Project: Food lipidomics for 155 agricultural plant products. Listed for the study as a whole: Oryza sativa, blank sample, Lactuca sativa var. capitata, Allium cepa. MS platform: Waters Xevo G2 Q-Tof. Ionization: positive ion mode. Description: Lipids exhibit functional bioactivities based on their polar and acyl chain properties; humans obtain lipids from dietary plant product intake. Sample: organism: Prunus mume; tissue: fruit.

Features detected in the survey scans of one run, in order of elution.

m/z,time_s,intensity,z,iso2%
520.3474,176,4.8e2,-,-
1098.6252,177,4.9e2,-,-
774.5214,177,4.8e2,-,-
795.5281,177,3.8e2,-,-
271.2738,177,3.6e2,-,-
743.4426,177,3.3e2,-,-
824.5545,177,5.9e2,1,-
806.5622,177,3.9e2,-,-
796.5459,178,1.2e3,-,-
165.0649,178,5.4e2,-,-
584.4182,178,4.2e2,-,-
114.0954,178,3.8e2,-,-
190.9599,178,1.2e3,-,-
199.1715,178,3.9e2,-,-
773.5197,178,1.3e3,-,-
808.5581,178,1.2e3,1,-
813.5292,178,9.3e2,-,-
611.4629,179,8.6e2,-,-
359.3116,179,5.4e2,-,-
806.5298,179,5.3e2,-,-
785.5584,179,3.8e2,-,-
566.3756,179,7.3e2,-,-
171.1473,179,7.0e2,-,-
584.4090,179,6.3e2,1,-
1117.6686,179,3.7e2,-,-
1074.6269,179,1.4e3,1,-
359.1478,179,5.6e2,-,-
811.4952,179,4.1e2,-,-
171.1507,180,9.5e2,-,-
1076.6582,180,7.5e2,-,-
758.5793,180,4.0e2,-,-
129.1023,180,3.8e2,-,-
616.4062,180,3.7e2,-,-
165.0679,180,7.2e2,-,-
170.1320,180,7.2e2,-,-
794.5299,180,6.7e2,-,-
840.5459,180,5.9e2,-,-
566.3868,181,6.7e2,-,-
207.1568,181,4.1e2,-,-
882.5810,181,3.4e2,-,-
